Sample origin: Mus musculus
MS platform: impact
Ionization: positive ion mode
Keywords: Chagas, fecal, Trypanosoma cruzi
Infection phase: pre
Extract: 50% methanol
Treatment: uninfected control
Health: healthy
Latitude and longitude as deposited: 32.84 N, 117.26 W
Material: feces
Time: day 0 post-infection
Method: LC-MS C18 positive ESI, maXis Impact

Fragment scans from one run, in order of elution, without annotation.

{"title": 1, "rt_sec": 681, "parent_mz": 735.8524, "mz_values": [117.095, 157.125, 389.251, 409.265, 409.769, 424.274, 438.290, 453.295, 482.317, 496.332, 505.332, 511.335, 540.356, 569.377, 686.810, 687.134, 687.466, 721.157, 732.984, 733.237, 733.487, 733.737], "intensity_values": [30.87, 26.32, 22.52, 39.62, 26.01, 25.92, 21.75, 30.19, 32.91, 31.64, 22.32, 38.05, 23.00, 24.27, 28.84, 62.73, 28.54, 25.33, 33.00, 94.98, 100.00, 39.41]}

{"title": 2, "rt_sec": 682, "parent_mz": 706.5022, "mz_values": [438.291, 447.291, 467.306, 685.960, 686.211, 686.451, 686.803, 687.053, 687.137, 687.471, 687.809, 688.142, 688.475, 692.465, 702.814, 702.974, 703.225, 703.475, 703.726, 703.974, 704.225, 704.486], "intensity_values": [5.69, 4.28, 4.93, 5.51, 6.11, 4.10, 94.43, 4.40, 100.00, 50.20, 22.22, 9.00, 7.75, 4.28, 4.51, 28.94, 46.92, 49.60, 22.66, 16.26, 6.69, 5.14]}

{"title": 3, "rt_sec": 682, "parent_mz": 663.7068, "mz_values": [133.091, 403.249, 417.265, 439.283, 468.298, 533.346, 660.440, 660.686, 661.395, 661.465], "intensity_values": [64.68, 100.00, 70.58, 87.36, 84.88, 79.80, 76.43, 89.07, 75.60, 73.95]}

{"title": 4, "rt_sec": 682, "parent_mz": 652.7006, "mz_values": [410.256, 453.304, 511.336, 525.848, 649.182, 649.430, 649.687, 649.938, 650.177, 650.396], "intensity_values": [37.95, 34.76, 28.37, 26.96, 68.06, 100.00, 57.09, 61.36, 27.66, 34.40]}

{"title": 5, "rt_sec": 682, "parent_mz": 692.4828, "mz_values": [158.970, 175.132, 403.249, 439.288, 525.353, 612.415, 663.442, 674.448, 674.700, 674.951, 675.204, 675.448, 688.453, 688.809, 688.966, 689.136, 689.469], "intensity_values": [20.94, 19.44, 17.09, 22.65, 17.52, 17.73, 22.86, 60.26, 100.00, 62.81, 27.99, 17.73, 17.94, 64.95, 42.30, 20.51, 22.43]}

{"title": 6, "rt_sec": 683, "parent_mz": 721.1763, "mz_values": [117.094, 375.238, 402.263, 409.270, 431.283, 433.284, 438.287, 447.298, 460.300, 467.310, 489.323, 489.826, 496.833, 505.334, 518.345, 563.378, 665.450, 702.966, 703.221, 703.480, 706.153, 718.727], "intensity_values": [78.61, 93.05, 83.22, 100.00, 99.02, 54.54, 89.42, 68.25, 74.19, 88.44, 72.64, 55.59, 56.61, 58.92, 87.91, 59.18, 80.88, 66.70, 75.74, 81.18, 57.37, 58.92]}

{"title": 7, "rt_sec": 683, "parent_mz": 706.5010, "mz_values": [117.093, 380.245, 389.256, 409.266, 438.290, 447.292, 496.328, 525.350, 621.418, 679.460, 686.806, 687.137, 687.471, 687.808, 691.959, 692.213, 692.476, 702.975, 703.222, 703.474, 703.724, 703.972], "intensity_values": [7.32, 7.96, 7.92, 8.35, 10.85, 12.31, 9.39, 7.67, 9.64, 9.89, 98.55, 100.00, 57.69, 28.55, 8.56, 7.75, 8.67, 44.62, 73.93, 73.72, 41.00, 21.16]}

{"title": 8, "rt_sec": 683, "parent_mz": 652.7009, "mz_values": [176.069, 381.237, 438.286, 490.313, 555.377, 648.916, 649.186, 649.413, 649.688], "intensity_values": [37.43, 40.39, 43.37, 39.40, 64.53, 39.40, 100.00, 94.09, 51.74]}

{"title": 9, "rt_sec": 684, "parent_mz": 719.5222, "mz_values": [117.091, 233.175, 371.243, 373.241, 389.257, 402.258, 409.269, 438.289, 447.295, 460.301, 467.309, 489.318, 525.351, 665.443, 679.451, 702.983, 703.481, 716.154, 716.483, 716.820, 717.499, 717.980], "intensity_values": [84.52, 60.89, 61.62, 70.12, 61.23, 98.54, 69.38, 85.99, 72.71, 83.40, 71.58, 60.50, 73.78, 61.23, 82.28, 63.48, 62.01, 69.73, 100.00, 62.74, 70.85, 87.06]}

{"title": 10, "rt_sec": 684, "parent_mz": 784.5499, "mz_values": [99.083, 226.952, 409.264, 438.284, 446.288, 540.363, 706.826, 720.829, 721.161, 735.502, 735.842, 736.178, 736.506, 736.844, 739.487, 764.844, 765.191, 765.523], "intensity_values": [45.45, 46.81, 40.01, 35.00, 50.00, 37.73, 44.11, 65.00, 100.00, 57.26, 93.63, 94.54, 37.28, 34.55, 54.53, 35.91, 50.91, 57.26]}

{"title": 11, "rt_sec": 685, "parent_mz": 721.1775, "mz_values": [117.095, 373.238, 402.262, 409.268, 431.279, 433.279, 438.286, 447.295, 460.302, 467.305, 489.322, 491.321, 496.330, 518.346, 621.414, 701.816, 702.976, 703.226], "intensity_values": [70.46, 59.04, 60.14, 92.68, 93.30, 100.00, 90.12, 73.19, 79.37, 75.04, 65.87, 61.29, 62.43, 78.48, 86.90, 58.77, 65.43, 60.85]}

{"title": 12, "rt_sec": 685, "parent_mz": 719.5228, "mz_values": [117.093, 375.241, 380.249, 389.247, 402.261, 409.266, 433.280, 438.287, 438.788, 447.292, 460.301, 460.805, 467.311, 489.320, 496.332, 505.333, 665.441, 679.460, 703.231, 703.476, 716.150, 716.487], "intensity_values": [62.45, 48.93, 69.73, 53.76, 63.77, 55.13, 52.44, 64.06, 51.07, 80.27, 100.00, 57.03, 67.58, 85.40, 53.52, 53.76, 59.47, 68.90, 49.46, 65.97, 90.53, 49.19]}

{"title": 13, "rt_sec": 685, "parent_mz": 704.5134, "mz_values": [380.245, 389.251, 409.262, 438.288, 447.290, 467.314, 467.813, 496.328, 505.337, 525.352, 563.376, 621.421, 679.459, 686.802, 687.140, 687.481, 701.479, 701.815, 702.154, 702.479, 702.812, 702.978], "intensity_values": [19.94, 16.39, 18.11, 20.45, 24.57, 25.84, 21.56, 15.05, 21.17, 19.06, 15.00, 15.56, 29.84, 40.01, 22.01, 17.11, 79.74, 83.03, 49.34, 36.39, 16.17, 100.00]}

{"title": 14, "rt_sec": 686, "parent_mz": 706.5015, "mz_values": [117.093, 380.247, 389.250, 409.267, 438.289, 447.296, 467.310, 496.332, 505.335, 525.354, 554.370, 563.376, 621.415, 679.458, 686.803, 687.136, 687.469, 702.974, 703.224, 703.475, 703.728, 703.979], "intensity_values": [25.96, 46.77, 23.38, 41.98, 60.17, 29.17, 44.09, 42.45, 30.45, 37.45, 22.34, 30.98, 23.91, 30.45, 53.62, 54.47, 35.19, 61.19, 81.06, 100.00, 50.13, 28.70]}

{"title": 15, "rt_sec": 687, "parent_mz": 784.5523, "mz_values": [117.096, 158.969, 380.757, 389.251, 409.265, 439.278, 460.803, 475.305, 555.359, 555.862, 563.375, 686.805, 687.127, 706.156, 706.484, 707.484, 720.831, 721.156, 721.493, 735.827, 736.170, 751.103], "intensity_values": [65.30, 42.75, 36.69, 45.17, 42.75, 33.05, 39.50, 58.47, 43.56, 43.14, 31.85, 31.44, 36.69, 79.83, 100.00, 54.03, 63.69, 54.45, 38.31, 66.56, 46.36, 34.28]}

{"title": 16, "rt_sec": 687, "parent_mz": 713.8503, "mz_values": [117.096, 186.127, 373.236, 389.249, 402.261, 409.266, 431.284, 460.300, 467.309, 489.323, 496.330, 518.336, 687.129, 687.479, 687.807, 699.964, 710.972, 711.222, 711.472, 711.729, 711.802, 711.978], "intensity_values": [11.31, 12.48, 11.91, 11.77, 17.20, 12.10, 13.65, 17.15, 13.42, 12.71, 12.34, 15.14, 12.29, 14.72, 10.75, 9.63, 40.43, 100.00, 95.36, 54.93, 13.45, 22.34]}

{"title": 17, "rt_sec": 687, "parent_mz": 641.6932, "mz_values": [409.262, 526.344, 638.182, 638.426, 638.680, 639.104, 639.402], "intensity_values": [50.65, 53.83, 100.00, 64.58, 51.91, 70.90, 63.32]}

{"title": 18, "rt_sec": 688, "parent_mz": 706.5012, "mz_values": [186.127, 380.248, 389.249, 409.269, 409.770, 438.285, 438.787, 447.296, 467.311, 496.330, 505.335, 525.352, 563.377, 621.415, 679.459, 686.798, 687.135, 702.969, 703.226, 703.475, 703.728, 703.974], "intensity_values": [31.37, 53.27, 45.80, 64.24, 40.07, 70.09, 31.31, 68.01, 69.86, 59.58, 33.95, 44.42, 40.30, 38.61, 44.88, 34.74, 31.62, 66.01, 100.00, 92.69, 53.89, 34.93]}

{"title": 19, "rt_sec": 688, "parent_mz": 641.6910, "mz_values": [288.945, 447.294, 482.809, 504.335, 638.440, 639.393, 639.432], "intensity_values": [72.61, 84.88, 79.25, 78.31, 92.41, 82.03, 100.00]}

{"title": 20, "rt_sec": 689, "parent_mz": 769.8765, "mz_values": [99.082, 226.955, 359.218, 388.240, 446.284, 467.300, 475.306, 505.341, 525.348, 533.348, 562.366, 562.873, 563.375, 706.150, 706.483, 706.822, 720.821, 721.160, 721.497, 721.832, 750.498, 767.513], "intensity_values": [23.49, 29.07, 16.93, 34.46, 30.28, 25.09, 38.24, 17.93, 16.53, 21.51, 21.51, 20.12, 24.10, 77.47, 100.00, 52.98, 88.39, 63.94, 65.94, 19.72, 21.51, 32.67]}

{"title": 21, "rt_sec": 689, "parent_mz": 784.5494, "mz_values": [117.095, 158.096, 381.235, 439.272, 496.330, 497.320, 526.344, 526.842, 621.415, 670.462, 679.453, 706.153, 706.488, 706.826, 707.149, 720.825, 721.165, 735.502, 737.495, 755.181, 769.528, 769.849], "intensity_values": [18.54, 17.53, 17.74, 16.33, 20.77, 17.94, 34.28, 21.98, 19.76, 21.98, 18.95, 25.00, 100.00, 34.87, 19.56, 26.20, 27.21, 25.00, 17.53, 16.33, 24.80, 48.59]}

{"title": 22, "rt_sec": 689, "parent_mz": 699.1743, "mz_values": [117.094, 175.136, 186.125, 313.199, 351.226, 380.247, 380.749, 389.250, 409.268, 409.770, 438.290, 438.791, 447.292, 467.309, 467.807, 496.328, 496.829, 505.336, 525.351, 525.853, 554.367, 679.461], "intensity_values": [42.85, 30.20, 28.96, 28.22, 36.47, 55.27, 27.12, 63.28, 100.00, 47.95, 93.85, 49.56, 58.11, 83.94, 44.51, 79.74, 38.67, 41.02, 45.24, 26.46, 43.07, 38.75]}

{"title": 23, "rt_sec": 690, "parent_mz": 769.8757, "mz_values": [157.105, 157.123, 175.139, 226.953, 388.245, 409.265, 417.260, 438.287, 460.301, 467.809, 475.311, 533.854, 679.463, 706.161, 706.477, 706.828, 720.828, 721.160, 721.499, 721.825, 750.754, 754.845], "intensity_values": [23.13, 26.44, 33.93, 22.90, 27.97, 40.54, 35.46, 25.77, 22.25, 21.59, 35.03, 23.35, 22.47, 72.03, 64.13, 59.48, 100.00, 78.40, 91.19, 36.14, 24.45, 22.47]}

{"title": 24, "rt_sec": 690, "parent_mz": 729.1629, "mz_values": [706.151, 706.374, 706.485, 706.819, 707.154, 707.488, 707.816, 711.226, 711.722, 725.490, 725.835, 726.161, 726.496], "intensity_values": [89.75, 2.14, 100.00, 62.45, 32.18, 11.76, 3.85, 2.36, 2.37, 2.81, 2.49, 3.19, 4.11]}

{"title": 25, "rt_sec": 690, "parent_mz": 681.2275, "mz_values": [99.086, 226.955, 331.210, 380.247, 409.262, 438.795, 467.313, 525.360, 525.853, 663.445, 663.683, 663.943, 664.201, 666.700, 677.452, 677.709, 677.949, 678.121, 678.207, 678.450, 678.703, 679.456], "intensity_values": [19.22, 21.42, 16.69, 17.20, 18.21, 13.67, 22.09, 14.16, 15.85, 51.26, 29.17, 36.08, 18.72, 13.99, 19.90, 34.22, 45.02, 16.35, 100.00, 67.30, 21.92, 79.09]}

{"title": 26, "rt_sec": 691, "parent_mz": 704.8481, "mz_values": [117.094, 313.199, 351.228, 380.248, 389.252, 409.268, 409.768, 438.290, 438.792, 447.294, 467.309, 467.811, 496.331, 496.835, 505.335, 525.348, 563.381, 583.396, 621.416, 679.458, 702.973, 703.226], "intensity_values": [37.04, 35.70, 33.82, 51.68, 74.87, 76.70, 50.09, 100.00, 42.17, 78.58, 76.87, 52.02, 71.57, 35.70, 51.48, 68.38, 52.99, 39.74, 51.74, 68.83, 85.93, 99.49]}

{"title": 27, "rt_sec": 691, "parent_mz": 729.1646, "mz_values": [706.151, 706.484, 706.737, 706.820, 707.153, 707.486, 707.830, 710.975, 711.236, 711.472, 725.493, 725.836, 726.158, 726.493], "intensity_values": [100.00, 99.46, 2.31, 73.05, 36.96, 15.54, 3.81, 2.75, 2.64, 3.31, 2.86, 2.64, 3.33, 3.87]}

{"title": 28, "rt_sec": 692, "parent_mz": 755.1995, "mz_values": [216.918, 424.273, 438.292, 453.299, 467.310, 525.855, 540.869, 679.461, 706.151, 706.488, 706.821, 707.156, 707.478, 735.502, 735.838, 736.511, 737.500, 751.512, 752.174, 752.513, 752.844, 753.271], "intensity_values": [8.82, 10.75, 9.24, 17.64, 9.16, 10.84, 10.75, 10.50, 49.41, 100.00, 63.33, 33.94, 11.17, 14.70, 10.08, 9.08, 10.84, 10.08, 9.24, 9.33, 8.65, 18.73]}

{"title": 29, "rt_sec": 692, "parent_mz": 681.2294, "mz_values": [157.125, 380.243, 409.264, 438.289, 447.295, 526.346, 663.685, 677.467, 677.711, 677.956, 678.206, 678.454, 678.706, 678.961, 679.178, 679.376, 679.457], "intensity_values": [10.54, 8.73, 15.19, 12.59, 9.87, 9.19, 11.90, 16.34, 22.79, 83.94, 100.00, 66.89, 48.89, 36.53, 11.34, 8.73, 40.14]}

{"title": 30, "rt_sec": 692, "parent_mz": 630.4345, "mz_values": [170.033, 453.293, 547.360, 627.920], "intensity_values": [77.03, 87.09, 81.62, 100.00]}

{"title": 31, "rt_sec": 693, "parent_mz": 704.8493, "mz_values": [175.135, 380.245, 380.750, 389.250, 409.269, 438.289, 438.790, 447.292, 467.310, 467.812, 496.329, 496.832, 505.332, 525.353, 554.374, 563.376, 583.397, 621.418, 679.464, 680.464, 702.976, 703.228], "intensity_values": [45.87, 55.37, 45.26, 94.73, 100.00, 85.69, 53.66, 80.81, 93.21, 50.10, 97.85, 50.15, 56.25, 78.42, 50.00, 77.88, 46.41, 81.88, 96.78, 42.21, 68.36, 88.38]}

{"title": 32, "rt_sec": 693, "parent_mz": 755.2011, "mz_values": [117.094, 337.213, 409.260, 424.276, 447.291, 453.290, 453.798, 482.310, 511.336, 547.368, 563.372, 679.454, 706.148, 706.484, 706.814, 707.158, 707.497, 739.500, 739.754, 751.492, 752.516, 753.280], "intensity_values": [13.91, 12.50, 14.95, 10.16, 20.39, 19.28, 14.57, 11.56, 11.37, 11.29, 12.41, 12.13, 60.17, 100.00, 86.77, 29.70, 20.13, 17.20, 17.30, 14.95, 12.98, 13.06]}

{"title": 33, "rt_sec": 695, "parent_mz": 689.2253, "mz_values": [87.049, 108.090, 115.080, 137.106, 157.123, 166.131, 216.924, 226.953, 468.301, 505.332, 570.871, 583.394, 621.417, 670.711, 685.162, 685.709, 686.138, 686.466, 686.800, 686.941, 687.137, 687.471], "intensity_values": [9.53, 6.09, 8.82, 7.24, 6.67, 8.82, 8.24, 8.96, 6.02, 5.52, 5.95, 6.16, 7.88, 6.95, 5.52, 8.17, 6.16, 5.73, 77.08, 7.88, 100.00, 75.76]}

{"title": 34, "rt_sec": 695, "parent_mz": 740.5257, "mz_values": [118.089, 132.105, 389.255, 438.284, 447.298, 467.307, 525.845, 577.380, 583.395, 689.206, 699.976, 700.472, 720.825, 721.043, 721.159, 721.494, 721.833, 722.231, 725.996, 737.496, 737.771, 738.527], "intensity_values": [17.94, 14.46, 12.31, 10.44, 15.93, 10.17, 13.38, 10.44, 10.71, 13.12, 13.52, 10.17, 100.00, 15.53, 77.75, 58.88, 34.93, 15.79, 10.44, 14.46, 12.72, 17.40]}

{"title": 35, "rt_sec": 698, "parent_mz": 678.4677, "mz_values": [216.921, 381.233, 409.261, 438.293, 439.276, 468.298, 490.315, 496.833, 497.319, 554.375, 555.371, 591.389, 641.940, 642.426, 675.211, 676.476, 676.803, 676.900, 676.962], "intensity_values": [25.31, 18.98, 24.91, 20.41, 21.63, 16.53, 17.15, 21.02, 16.94, 18.37, 18.37, 22.25, 19.80, 19.18, 36.95, 28.37, 23.67, 17.15, 100.00]}

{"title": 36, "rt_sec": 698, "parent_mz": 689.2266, "mz_values": [81.037, 175.138, 226.954, 233.177, 374.231, 389.233, 415.939, 424.271, 591.406, 621.416, 670.208, 677.943, 678.204, 678.444, 685.692, 686.480, 686.733, 686.804, 687.141, 687.356, 687.473], "intensity_values": [15.67, 11.05, 13.71, 13.85, 11.75, 10.91, 10.77, 12.17, 11.33, 20.84, 26.29, 11.33, 11.75, 10.63, 12.17, 13.57, 13.43, 67.83, 100.00, 12.03, 45.46]}

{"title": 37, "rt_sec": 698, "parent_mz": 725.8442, "mz_values": [117.093, 175.136, 226.952, 409.268, 438.291, 467.314, 496.326, 496.840, 688.968, 706.152, 706.485, 706.816, 707.157, 707.480, 707.827, 711.215, 722.162, 722.228, 722.488], "intensity_values": [2.84, 2.04, 2.89, 2.02, 2.02, 2.60, 2.50, 2.02, 3.12, 90.23, 100.00, 47.85, 27.29, 7.88, 2.45, 2.09, 6.65, 4.54, 8.74]}

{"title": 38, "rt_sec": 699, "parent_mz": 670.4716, "mz_values": [117.094, 158.964, 216.923, 226.954, 525.348, 569.377, 666.692, 666.946, 667.195, 667.383, 667.447, 667.699, 667.790, 667.946, 668.109, 668.195, 668.455], "intensity_values": [3.11, 3.47, 3.92, 7.96, 3.56, 3.39, 3.84, 59.13, 87.60, 6.59, 100.00, 48.78, 6.74, 27.10, 3.92, 11.27, 7.75]}

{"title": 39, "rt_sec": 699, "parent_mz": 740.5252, "mz_values": [117.095, 373.240, 380.245, 402.264, 431.279, 433.278, 438.293, 467.318, 489.322, 496.326, 518.345, 525.350, 547.364, 720.820, 721.169, 721.502, 736.739, 736.994, 737.246, 737.501, 738.508, 739.009], "intensity_values": [49.02, 44.64, 38.64, 56.42, 50.39, 39.73, 50.39, 66.02, 39.17, 54.77, 54.77, 48.21, 44.39, 42.18, 34.52, 43.27, 60.80, 100.00, 61.36, 88.99, 43.02, 38.88]}

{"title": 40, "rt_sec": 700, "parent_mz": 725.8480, "mz_values": [226.947, 380.248, 409.267, 409.776, 438.288, 447.292, 467.810, 679.457, 681.214, 706.151, 706.406, 706.485, 706.819, 707.154, 707.479, 707.818, 722.220, 722.487, 722.735, 722.970, 723.489, 723.991], "intensity_values": [3.27, 5.65, 3.56, 5.06, 6.50, 4.00, 3.15, 5.44, 3.24, 95.53, 4.00, 100.00, 62.44, 22.01, 8.27, 3.15, 5.79, 8.71, 8.41, 3.09, 4.09, 4.33]}

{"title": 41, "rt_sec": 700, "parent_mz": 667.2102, "mz_values": [158.969, 226.953, 313.199, 459.969, 460.297, 467.311, 468.307, 475.311, 525.353, 547.395, 583.393, 649.430, 649.942, 663.432, 663.689, 663.946, 664.196, 664.433], "intensity_values": [53.44, 64.91, 39.44, 27.96, 27.26, 27.96, 30.84, 33.70, 41.94, 29.39, 29.39, 29.76, 27.96, 48.05, 92.54, 100.00, 40.51, 71.33]}

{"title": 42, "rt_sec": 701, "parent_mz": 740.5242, "mz_values": [373.240, 375.235, 402.262, 409.273, 431.282, 433.264, 447.298, 460.297, 460.801, 467.313, 505.342, 518.350, 621.420, 721.487, 724.488, 736.743, 736.985, 737.240, 737.497, 737.729, 738.505, 738.760], "intensity_values": [65.08, 54.28, 81.92, 58.44, 96.83, 43.19, 76.82, 58.44, 47.30, 52.70, 48.59, 46.36, 47.30, 62.21, 43.19, 53.99, 89.85, 95.89, 100.00, 47.30, 52.70, 66.02]}

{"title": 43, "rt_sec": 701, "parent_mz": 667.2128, "mz_values": [158.968, 176.068, 226.951, 381.231, 438.283, 446.280, 468.301, 496.330, 663.434, 663.696, 663.929, 664.198, 664.442, 665.444], "intensity_values": [55.03, 59.16, 66.52, 72.00, 40.35, 63.74, 39.90, 61.90, 64.65, 63.29, 60.06, 49.06, 100.00, 53.65]}

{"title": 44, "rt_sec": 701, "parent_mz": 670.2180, "mz_values": [656.188, 656.448, 666.458, 666.709, 666.946, 667.198, 667.449, 667.700, 667.792, 667.948, 668.199, 668.446], "intensity_values": [2.44, 2.25, 3.04, 7.75, 56.01, 100.00, 71.09, 41.16, 2.91, 20.92, 5.74, 3.77]}

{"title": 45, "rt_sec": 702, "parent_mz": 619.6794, "mz_values": [158.964, 540.022, 617.378, 617.435], "intensity_values": [100.00, 50.36, 86.80, 84.10]}

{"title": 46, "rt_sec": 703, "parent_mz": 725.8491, "mz_values": [157.107, 233.179, 313.200, 380.248, 389.252, 409.269, 438.289, 447.293, 467.311, 467.814, 496.328, 496.832, 505.327, 525.351, 563.375, 621.426, 706.153, 706.486, 706.730, 706.818, 707.149, 724.251], "intensity_values": [12.03, 12.36, 12.75, 12.25, 17.19, 23.28, 24.44, 12.58, 18.63, 13.03, 25.23, 18.08, 13.25, 19.40, 13.64, 11.03, 100.00, 93.06, 11.09, 42.01, 39.74, 12.48]}

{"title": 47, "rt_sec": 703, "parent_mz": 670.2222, "mz_values": [655.945, 656.187, 656.439, 666.455, 666.709, 666.949, 667.087, 667.197, 667.322, 667.448, 667.589, 667.698, 667.797, 667.952, 668.128, 668.202, 668.456], "intensity_values": [2.28, 3.63, 3.22, 2.80, 3.50, 45.41, 2.40, 100.00, 2.02, 75.00, 2.13, 45.97, 2.31, 23.85, 2.34, 6.82, 6.40]}

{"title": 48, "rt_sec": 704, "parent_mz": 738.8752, "mz_values": [99.085, 117.096, 175.131, 380.255, 402.266, 402.759, 409.770, 431.279, 433.276, 438.786, 460.307, 491.328, 525.854, 563.370, 735.515, 735.747, 736.180, 736.255, 736.494, 736.741, 736.994, 737.242], "intensity_values": [12.89, 18.36, 12.79, 13.59, 14.29, 14.21, 12.36, 14.65, 12.27, 10.41, 18.36, 12.01, 10.59, 10.77, 21.01, 14.83, 11.21, 11.47, 40.33, 100.00, 55.42, 36.18]}

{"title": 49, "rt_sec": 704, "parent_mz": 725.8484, "mz_values": [117.094, 175.136, 186.128, 351.227, 389.254, 409.271, 409.773, 438.288, 438.787, 447.293, 467.312, 467.812, 496.329, 505.339, 525.350, 621.414, 679.461, 680.457, 706.146, 706.483, 706.817, 707.152], "intensity_values": [39.47, 26.10, 27.30, 32.78, 39.47, 69.04, 26.81, 72.49, 26.46, 58.90, 94.88, 30.16, 75.23, 28.61, 71.17, 43.63, 40.28, 31.71, 83.06, 100.00, 56.76, 35.53]}

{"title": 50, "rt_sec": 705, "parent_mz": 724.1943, "mz_values": [117.093, 380.244, 409.268, 438.291, 438.786, 447.290, 467.311, 467.811, 496.331, 496.833, 505.336, 525.351, 554.376, 563.372, 621.421, 679.457, 706.153, 706.478, 720.825, 721.164, 721.487, 721.828], "intensity_values": [41.48, 45.56, 70.46, 73.54, 40.97, 71.34, 100.00, 59.57, 72.85, 47.95, 60.94, 56.15, 41.14, 51.17, 51.37, 72.17, 55.96, 63.67, 42.48, 54.10, 92.68, 40.28]}

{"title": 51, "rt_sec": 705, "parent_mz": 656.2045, "mz_values": [216.926, 226.952, 577.375, 652.690], "intensity_values": [70.03, 63.85, 62.30, 100.00]}

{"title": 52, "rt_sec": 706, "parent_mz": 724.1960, "mz_values": [117.092, 186.127, 380.248, 409.266, 409.766, 438.291, 438.793, 447.294, 467.311, 467.811, 496.332, 505.330, 525.350, 554.372, 563.375, 621.417, 679.455, 706.155, 706.485, 720.826, 721.154, 721.490], "intensity_values": [39.31, 39.89, 66.41, 85.06, 40.19, 100.00, 72.85, 93.70, 79.35, 43.70, 93.55, 40.19, 72.12, 51.17, 46.63, 80.37, 71.09, 43.99, 43.70, 46.48, 80.08, 52.05]}

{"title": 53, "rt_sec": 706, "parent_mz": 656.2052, "mz_values": [158.964, 170.035, 417.267, 446.279, 448.294, 453.283, 652.681, 653.183], "intensity_values": [51.46, 50.88, 45.56, 46.74, 55.02, 56.21, 100.00, 58.54]}

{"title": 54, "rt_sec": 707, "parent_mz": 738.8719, "mz_values": [380.248, 380.748, 402.255, 438.289, 447.288, 460.303, 467.309, 489.318, 491.324, 518.341, 525.348, 547.359, 665.449, 679.461, 725.484, 725.970, 735.997, 736.488, 736.740, 736.841, 736.990, 737.241], "intensity_values": [22.42, 14.34, 36.65, 21.69, 19.36, 23.28, 29.91, 26.46, 17.90, 22.06, 19.60, 16.66, 14.47, 21.69, 14.47, 14.95, 16.54, 53.08, 80.03, 18.26, 100.00, 60.55]}

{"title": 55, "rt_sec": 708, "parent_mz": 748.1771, "mz_values": [704.208, 725.497, 725.724, 725.832, 726.023, 726.167, 726.502, 726.836, 727.171, 727.514, 728.995, 744.523, 745.178, 745.523, 745.841], "intensity_values": [2.09, 88.33, 2.13, 100.00, 2.64, 92.38, 48.00, 15.84, 5.83, 2.44, 2.33, 3.00, 3.08, 2.03, 3.52]}

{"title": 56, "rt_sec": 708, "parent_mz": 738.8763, "mz_values": [373.238, 380.252, 409.271, 431.281, 433.279, 460.297, 467.306, 467.803, 489.320, 491.315, 496.339, 496.837, 518.347, 525.350, 554.374, 679.459, 735.495, 735.749, 736.489, 736.740, 736.991, 737.241], "intensity_values": [25.51, 26.95, 43.41, 38.06, 35.40, 32.71, 29.22, 29.00, 25.32, 26.34, 31.69, 27.37, 32.10, 31.47, 34.99, 37.87, 67.29, 40.11, 86.82, 84.18, 100.00, 54.30]}

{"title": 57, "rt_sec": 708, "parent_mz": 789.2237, "mz_values": [194.122, 216.927, 409.264, 525.353, 649.945, 650.431, 679.465, 725.493, 725.835, 726.170, 726.502, 740.184, 740.499, 740.849, 787.042, 787.206], "intensity_values": [34.67, 28.84, 27.75, 32.86, 27.75, 28.84, 32.12, 54.40, 81.43, 100.00, 62.05, 85.03, 70.82, 46.37, 29.21, 28.84]}

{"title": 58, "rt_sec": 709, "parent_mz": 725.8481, "mz_values": [117.094, 186.126, 380.245, 380.747, 389.253, 409.268, 409.772, 438.289, 438.789, 447.294, 467.308, 467.810, 496.328, 496.833, 505.332, 525.349, 525.853, 554.376, 563.373, 621.414, 679.466], "intensity_values": [40.58, 39.22, 50.56, 35.33, 50.19, 85.97, 41.57, 100.00, 41.81, 74.62, 97.36, 40.28, 75.94, 35.55, 55.41, 64.45, 33.19, 33.33, 33.64, 52.73, 42.96]}

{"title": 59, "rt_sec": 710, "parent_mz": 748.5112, "mz_values": [725.499, 725.730, 725.833, 726.167, 726.501, 726.833, 727.162, 728.745, 744.841, 745.185, 745.517, 745.834, 746.257], "intensity_values": [80.57, 2.18, 100.00, 72.31, 34.62, 13.33, 4.51, 2.15, 3.20, 2.25, 2.68, 2.11, 2.05]}

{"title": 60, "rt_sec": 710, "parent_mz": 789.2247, "mz_values": [342.731, 388.246, 409.259, 438.290, 446.286, 504.335, 725.497, 725.831, 726.167, 740.172, 740.509, 753.512, 774.861, 787.270], "intensity_values": [23.05, 23.64, 24.78, 34.28, 38.62, 34.88, 85.32, 100.00, 47.84, 28.25, 52.16, 30.54, 22.48, 23.64]}
